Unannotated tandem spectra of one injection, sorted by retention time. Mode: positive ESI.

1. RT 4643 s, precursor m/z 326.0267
91.034;10
123.150;10
183.181;21
253.233;13
256.250;14
266.063;100
267.294;35
268.150;26
281.279;11
282.164;13
284.247;29
286.186;9
308.357;97
309.236;33

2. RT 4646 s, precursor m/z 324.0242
150.878;30
177.181;9
192.121;8
193.982;10
197.963;10
264.107;78
265.041;30
266.075;21
277.257;14
279.184;13
282.146;21
305.300;34
306.262;100
307.172;44

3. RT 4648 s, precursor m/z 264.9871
109.086;3
133.085;100
151.186;8
153.137;5
177.179;5
179.181;3
181.220;4
189.228;3
205.227;7
207.124;9
209.123;3
219.218;4
229.246;10
247.237;61

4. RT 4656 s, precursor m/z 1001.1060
631.285;20
761.988;20
838.096;47
838.935;46
839.875;21
846.849;24
888.336;17
916.856;42
923.042;21
954.986;19
963.554;36
966.626;35
983.160;100
984.292;70

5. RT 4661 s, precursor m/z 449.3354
85.106;30
122.990;14
141.170;70
289.302;33
290.268;72
291.283;100
308.279;35
309.278;46
387.474;15
389.377;42
391.324;41
392.347;17
432.264;39
433.240;20

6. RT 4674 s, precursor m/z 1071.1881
477.654;15
770.999;13
904.314;13
905.657;14
939.073;26
952.142;12
953.595;18
985.838;22
991.315;17
1019.040;15
1035.435;14
1052.832;39
1053.449;66
1054.231;100

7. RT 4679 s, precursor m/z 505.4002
259.327;5
379.808;4
417.301;5
443.520;6
445.374;17
446.506;10
447.380;27
459.526;5
461.516;7
469.372;10
487.573;100
488.417;18
496.833;23
497.562;12

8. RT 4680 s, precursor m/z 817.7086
184.037;100
185.029;27
186.079;9
758.742;3
799.842;29
800.996;5

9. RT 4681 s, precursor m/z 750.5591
111.995;4
117.019;4
184.073;100
185.077;24
186.077;7
188.920;4
256.092;4
262.229;4
262.267;4
388.718;4
437.210;4
545.707;4
607.401;4
626.574;5

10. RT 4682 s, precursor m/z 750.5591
184.062;84
185.005;21
361.337;37
364.329;69
387.376;21
390.423;57
576.757;24
577.738;29
626.795;100
690.713;27
703.911;20
732.207;61
732.911;58
733.793;32

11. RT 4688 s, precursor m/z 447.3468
85.062;24
99.110;20
141.037;82
148.959;10
289.093;100
307.190;36
429.454;3
431.222;4

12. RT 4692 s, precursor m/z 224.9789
105.033;1
138.001;7
156.012;1
162.001;3
164.922;1
166.958;13
166.979;2
179.027;9
183.113;2
184.968;1
196.967;2
197.037;2
207.976;1
224.979;100

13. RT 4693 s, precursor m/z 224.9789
105.089;4
123.103;5
131.165;9
139.062;20
149.098;14
168.171;5
179.066;100
182.096;6
183.221;32
184.105;26
196.214;4
197.193;27
207.200;90
209.102;5

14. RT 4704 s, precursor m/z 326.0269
222.994;4
223.978;6
224.979;34
266.006;41
266.990;100

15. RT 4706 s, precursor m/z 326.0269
178.212;7
180.138;5
213.201;5
215.200;7
227.914;6
266.132;88
267.111;46
268.124;19
282.268;8
284.126;14
289.335;11
307.309;37
308.286;100
309.341;40

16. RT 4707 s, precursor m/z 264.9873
207.003;6
221.993;9
222.977;100
223.978;66
224.979;31
247.972;3
264.987;69

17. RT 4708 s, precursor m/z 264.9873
123.083;7
132.086;56
133.090;99
134.102;11
149.106;5
159.150;7
181.040;8
191.217;7
204.974;10
221.120;9
223.143;15
229.287;5
237.224;6
247.236;100

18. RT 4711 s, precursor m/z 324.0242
180.090;11
194.954;10
245.956;11
250.237;13
251.306;13
263.797;48
265.101;24
266.096;26
267.301;9
281.202;12
282.112;11
305.232;37
306.268;100
307.326;46

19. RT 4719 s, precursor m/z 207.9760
166.086;4
166.122;1
167.804;1
171.816;1
175.105;1
207.976;100

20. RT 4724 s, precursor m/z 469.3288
209.203;8
304.946;9
329.252;41
330.318;8
406.264;8
409.286;57
410.328;14
411.316;26
427.286;15
433.373;9
439.457;89
451.407;58
452.408;100
460.563;59

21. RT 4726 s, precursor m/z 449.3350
85.105;13
100.058;14
141.079;54
142.095;45
289.101;22
290.216;40
291.227;53
309.310;22
365.323;11
389.158;24
391.295;31
408.333;9
431.436;100
432.373;7

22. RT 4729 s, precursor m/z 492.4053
263.270;6
270.307;8
325.291;10
360.397;8
370.948;7
432.341;13
433.357;22
434.356;22
447.463;100
450.379;6
456.377;6
474.514;50
475.463;34
483.784;22

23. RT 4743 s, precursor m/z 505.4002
123.115;8
309.373;6
354.865;6
379.660;11
420.172;7
441.085;7
442.324;7
445.333;21
446.659;15
447.358;22
454.877;8
487.470;100
488.496;23
497.287;16

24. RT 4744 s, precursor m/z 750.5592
184.076;53
185.118;14
364.406;36
387.723;18
390.345;43
595.890;82
596.969;47
626.814;65
634.094;12
663.535;14
690.911;28
691.652;22
705.772;17
732.702;100

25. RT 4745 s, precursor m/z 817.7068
183.969;100
184.976;25
186.022;6
532.459;4
799.884;27
800.829;6

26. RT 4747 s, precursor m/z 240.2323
89.041;5
139.151;4
154.077;5
180.168;16
181.059;94
181.983;100
196.154;10
197.056;6
198.134;7
199.227;4
207.178;6
212.039;5
222.108;51
223.070;17

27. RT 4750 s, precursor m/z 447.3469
85.006;23
99.010;18
141.015;79
148.940;7
287.977;3
289.098;100
307.163;35
429.294;4
430.978;3

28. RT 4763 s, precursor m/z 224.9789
109.086;12
125.118;5
151.159;5
164.096;9
165.079;18
167.111;8
179.027;81
181.150;7
183.183;21
183.980;18
189.201;13
197.009;14
207.147;100
210.953;5

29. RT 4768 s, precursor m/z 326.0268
183.040;9
213.051;6
235.190;7
251.096;9
256.217;7
265.958;100
267.100;30
268.131;29
270.085;6
284.069;15
298.287;7
307.273;24
308.206;57
309.170;20

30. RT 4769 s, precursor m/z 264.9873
207.003;7
221.993;9
222.977;100
223.978;67
224.979;27
264.987;70

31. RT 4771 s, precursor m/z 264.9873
127.005;9
132.038;69
133.084;100
137.096;11
151.090;11
180.116;9
181.025;11
193.171;10
205.082;16
207.038;23
229.167;14
237.213;15
247.174;83
248.269;10

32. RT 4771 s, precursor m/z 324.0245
222.977;41
264.003;40
264.987;100

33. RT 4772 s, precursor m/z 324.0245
165.033;11
179.054;12
210.186;16
226.275;11
238.179;12
264.175;64
265.102;47
266.030;30
278.126;11
280.346;10
282.293;30
305.296;36
306.283;100
307.272;19

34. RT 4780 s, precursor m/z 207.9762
97.081;1
151.001;1
158.165;1
166.086;3
166.159;1
190.122;2
190.159;2
207.976;100

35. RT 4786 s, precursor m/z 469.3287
184.068;7
213.102;11
327.329;6
329.268;50
365.142;7
391.399;6
409.310;48
410.307;14
411.247;18
427.222;11
450.479;7
451.460;100
452.464;82
453.270;6

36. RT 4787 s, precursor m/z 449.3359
85.040;31
100.115;14
141.124;51
142.169;58
289.153;15
290.089;61
291.130;73
307.344;13
309.233;26
389.312;32
391.235;40
413.462;13
431.428;100
432.458;33

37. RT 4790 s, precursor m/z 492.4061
184.167;9
254.004;8
278.281;8
379.231;10
432.514;22
435.357;7
446.487;21
447.402;66
448.501;14
450.472;13
474.463;100
475.496;44
477.389;8
483.713;14

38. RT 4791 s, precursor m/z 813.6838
183.968;100
630.707;4
753.765;7
754.659;13
755.698;4
795.698;29
796.742;4

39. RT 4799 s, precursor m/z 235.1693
118.034;100
165.215;4
179.099;3
193.109;14
217.164;14

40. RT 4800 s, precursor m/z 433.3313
85.094;36
127.060;68
141.182;73
149.040;19
275.095;100
289.228;75
293.235;41
307.343;28
320.963;29
323.069;38
373.240;25
375.280;28
415.363;42
416.369;48

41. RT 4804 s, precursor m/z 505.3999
362.001;11
428.510;9
443.461;16
445.417;23
446.533;11
447.390;38
451.443;11
459.443;10
461.371;9
475.478;9
487.534;100
488.388;23
496.919;24
497.864;15

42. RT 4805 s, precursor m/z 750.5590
184.041;81
185.067;25
186.047;19
283.327;26
364.367;28
365.135;25
387.398;29
390.435;57
626.842;86
663.728;38
690.787;33
692.971;34
732.808;100
733.960;21

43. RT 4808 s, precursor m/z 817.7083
183.981;100
185.009;21
186.129;9
757.674;3
799.764;41
800.655;5

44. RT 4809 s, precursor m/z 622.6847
342.933;3
520.522;4
530.674;3
537.302;3
562.346;9
563.548;7
564.539;5
567.485;6
586.682;3
587.748;3
604.761;100
605.696;38

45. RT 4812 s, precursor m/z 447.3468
85.029;24
99.034;22
141.028;79
148.946;7
289.084;100
307.162;39
431.202;3

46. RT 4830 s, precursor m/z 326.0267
140.868;7
228.192;10
265.049;8
266.105;100
267.021;37
268.144;22
281.341;6
282.175;6
283.105;6
284.176;7
289.208;8
290.199;12
308.329;69
309.214;16

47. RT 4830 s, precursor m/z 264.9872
207.003;7
221.993;8
222.977;100
223.978;66
224.979;27
264.987;72

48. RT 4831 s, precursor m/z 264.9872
81.055;6
109.098;6
132.054;85
133.147;87
137.094;8
163.125;6
165.074;7
181.115;25
189.179;7
205.148;12
207.091;19
223.156;11
247.157;100
247.981;10

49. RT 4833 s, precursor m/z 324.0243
222.977;44
264.003;40
264.987;100

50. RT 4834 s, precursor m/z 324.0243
164.195;12
178.989;26
191.115;17
196.054;17
242.136;13
264.116;72
265.050;59
266.067;36
281.328;15
282.149;32
289.290;14
305.286;73
306.255;100
307.142;44

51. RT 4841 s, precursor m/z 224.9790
105.033;1
138.001;5
156.011;1
162.001;3
164.923;2
166.957;10
166.980;1
179.027;8
180.011;1
183.113;2
196.966;2
197.038;1
207.974;1
224.979;100

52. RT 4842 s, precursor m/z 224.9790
123.071;8
141.021;5
151.159;6
164.136;6
165.139;14
179.061;100
180.037;14
180.980;8
182.133;9
183.914;36
189.180;10
197.200;9
207.118;71
209.146;6

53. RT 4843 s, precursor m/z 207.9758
166.087;3
190.159;2
207.976;100

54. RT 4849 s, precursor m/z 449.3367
99.101;12
141.138;40
142.121;34
289.086;20
290.135;49
291.215;64
309.265;24
347.152;10
367.367;10
388.706;12
389.333;14
391.357;19
413.272;14
431.508;100

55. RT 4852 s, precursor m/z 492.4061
180.123;9
385.064;15
404.122;12
405.380;9
407.116;12
427.430;12
432.181;43
433.264;25
434.343;28
435.477;18
447.397;93
456.531;31
474.550;100
475.439;49

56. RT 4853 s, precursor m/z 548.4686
305.065;13
306.205;20
463.457;10
474.339;17
475.417;100
487.384;10
488.426;17
489.307;21
490.418;15
502.822;11
530.514;94
531.509;65
532.446;9
539.989;31

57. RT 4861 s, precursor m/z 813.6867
184.025;100
667.663;3
728.577;5
753.270;4
754.660;14
755.509;5
794.958;3
795.835;29
796.843;5

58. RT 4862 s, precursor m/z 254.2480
168.173;13
169.068;14
194.132;28
195.142;9
196.088;31
197.103;8
198.179;9
210.023;10
211.081;24
212.134;26
218.194;8
225.926;23
236.143;100
237.228;58

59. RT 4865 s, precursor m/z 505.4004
207.229;16
241.218;16
281.213;47
323.131;15
359.235;18
411.374;27
417.422;35
421.393;36
445.378;68
447.408;100
462.537;23
488.484;37
496.446;29
497.247;85

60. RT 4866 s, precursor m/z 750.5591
100.960;5
109.878;5
184.074;100
185.077;26
186.076;10
202.108;5
205.761;5
207.956;5
271.721;5
369.900;7
440.990;6
530.839;5
600.649;5
626.582;14

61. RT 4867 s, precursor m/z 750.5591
184.011;82
185.003;20
364.357;100
387.417;20
390.413;59
392.423;33
609.680;39
626.662;80
690.827;57
692.513;44
714.630;30
732.045;40
732.704;91
733.696;35

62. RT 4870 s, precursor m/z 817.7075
183.983;100
185.096;28
186.058;6
686.667;3
758.631;3
799.840;29
800.899;5

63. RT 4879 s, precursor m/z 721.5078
184.059;68
262.108;18
465.278;18
553.316;17
580.651;17
595.487;22
661.396;42
662.276;27
663.629;73
675.804;25
685.824;20
703.104;54
703.847;100
704.748;41

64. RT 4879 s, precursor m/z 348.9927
90.041;59
90.042;60
100.989;79
119.946;73
156.924;70
161.928;99
179.026;100
261.144;76
311.126;74

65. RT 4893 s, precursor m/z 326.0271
181.146;10
183.116;14
207.145;12
241.167;9
248.066;10
266.080;100
267.167;57
268.110;19
279.298;9
282.300;16
284.180;19
291.283;14
308.351;84
309.276;43

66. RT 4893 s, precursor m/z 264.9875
207.003;7
221.993;8
222.977;100
223.978;64
224.979;25
264.987;67

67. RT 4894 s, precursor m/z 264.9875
81.018;6
132.093;77
133.127;97
134.112;12
180.958;6
205.133;14
207.097;12
219.178;8
221.227;8
223.261;10
229.254;16
235.250;6
237.225;6
247.215;100

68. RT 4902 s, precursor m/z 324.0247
222.977;20
264.003;43
264.987;100

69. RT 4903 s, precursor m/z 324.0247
162.887;14
178.060;9
180.108;26
211.916;23
257.252;9
264.169;43
265.122;39
266.238;28
280.287;21
282.285;24
295.219;10
305.313;67
306.250;100
307.281;53

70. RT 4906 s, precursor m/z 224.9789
105.033;1
138.001;5
156.011;1
162.000;2
164.923;2
166.957;11
166.979;1
179.027;7
183.113;2
184.967;1
196.966;1
197.037;1
207.974;1
224.979;100

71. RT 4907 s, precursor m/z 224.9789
125.032;6
136.865;7
142.187;6
153.035;7
165.050;27
168.155;6
178.991;100
182.137;7
183.105;11
184.015;33
189.192;9
197.158;15
207.209;72
208.154;9

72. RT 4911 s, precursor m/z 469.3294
325.313;7
329.248;79
330.282;11
384.311;7
409.273;35
410.227;8
411.305;18
430.427;7
433.325;10
439.535;16
451.382;92
452.467;100
460.391;16
461.193;8

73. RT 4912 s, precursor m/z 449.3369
99.061;14
140.981;59
142.127;48
179.116;12
289.309;23
290.171;33
291.221;67
308.244;18
309.127;14
389.141;24
391.157;34
431.361;100
432.361;16
433.139;15

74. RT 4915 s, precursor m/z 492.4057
380.426;17
407.385;24
409.916;17
415.393;10
418.376;13
419.203;13
433.445;15
434.304;42
435.164;12
446.523;13
447.461;100
474.492;85
475.440;43
483.999;14

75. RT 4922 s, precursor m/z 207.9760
121.956;1
148.114;1
151.124;1
166.087;4
166.159;1
190.123;2
190.159;2
191.083;1
194.223;1
207.976;100

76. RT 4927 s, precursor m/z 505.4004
357.333;5
362.708;5
363.394;8
393.424;11
417.506;10
420.881;5
435.494;5
445.283;21
446.251;5
447.369;22
462.206;10
487.538;100
488.491;31
497.257;16

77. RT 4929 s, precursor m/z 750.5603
104.117;4
115.887;4
174.150;5
179.206;5
184.073;100
185.077;19
186.077;12
365.956;5
435.950;4
626.583;11
657.390;5
739.517;6

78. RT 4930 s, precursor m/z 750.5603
184.096;38
364.360;45
390.384;39
392.448;18
479.688;19
609.698;15
626.761;100
663.639;15
665.568;18
690.708;25
691.385;17
715.693;18
732.734;95
733.623;23

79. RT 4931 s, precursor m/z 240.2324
164.131;10
180.193;36
181.038;100
182.020;88
183.045;9
184.177;6
185.932;10
194.195;13
198.182;15
200.093;19
205.216;9
222.201;65
223.196;57
235.123;6

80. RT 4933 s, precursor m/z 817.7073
184.020;100
185.139;26
186.042;8
671.808;4
733.181;4
757.651;9
758.722;6
759.668;6
799.898;43
800.745;6

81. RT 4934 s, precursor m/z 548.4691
305.165;20
306.228;14
362.380;18
418.386;13
463.338;28
471.517;25
488.386;26
489.374;48
490.431;37
512.487;13
530.603;100
531.523;70
539.465;14
540.066;35

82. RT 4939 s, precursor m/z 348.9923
106.028;38
165.112;44
178.229;45
205.192;43
262.730;50
270.131;52
288.985;100

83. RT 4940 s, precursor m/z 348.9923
109.085;10
141.126;16
169.110;18
195.119;16
205.068;11
207.160;13
267.243;15
287.322;11
289.139;37
290.266;28
291.080;14
307.924;12
313.257;12
331.279;100

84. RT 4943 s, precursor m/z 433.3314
85.107;27
99.046;17
127.060;67
141.139;57
149.086;23
275.092;100
289.264;85
293.191;24
307.275;19
321.075;29
323.025;31
375.307;17
415.330;64
416.441;32

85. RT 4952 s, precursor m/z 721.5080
184.105;85
184.932;35
569.622;21
578.534;31
597.707;22
609.602;31
616.845;19
633.771;19
661.599;28
663.650;32
675.783;30
702.638;31
703.736;100
704.598;43

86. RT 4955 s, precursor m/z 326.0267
181.086;6
182.088;8
183.069;12
223.176;6
236.030;6
251.257;9
254.200;6
265.978;100
267.079;34
268.096;20
280.955;6
307.344;24
308.275;69
309.249;21

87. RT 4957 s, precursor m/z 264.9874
207.003;5
221.993;9
222.977;100
223.978;68
224.979;26
264.987;74

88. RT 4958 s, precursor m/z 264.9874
121.022;6
132.043;74
133.143;100
134.084;21
137.082;5
149.092;6
189.112;6
205.154;12
206.033;7
219.198;7
220.111;7
223.017;5
246.155;12
247.239;68

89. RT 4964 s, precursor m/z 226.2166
72.014;28
94.114;13
124.077;7
141.156;7
152.163;5
166.120;100
167.152;65
170.082;14
180.088;29
181.125;39
184.089;10
185.122;14
208.256;100
209.211;30

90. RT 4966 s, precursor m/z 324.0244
222.977;18
264.003;46
264.987;100

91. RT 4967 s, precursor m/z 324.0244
179.046;43
192.214;13
238.941;24
249.240;11
254.249;14
263.252;10
264.144;100
265.129;28
266.111;29
278.312;12
295.339;13
296.332;17
305.239;45
307.217;23

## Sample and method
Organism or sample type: Homo sapiens
Instrument: LTQ Orbitrap Velos
Run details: time: 0 h; material: primary lung fibroblasts; treatment: icMERS-CoV infection; method: lipidomics LC-MS/MS, positive mode, HSS T3, LTQ Orbitrap Velos
Title: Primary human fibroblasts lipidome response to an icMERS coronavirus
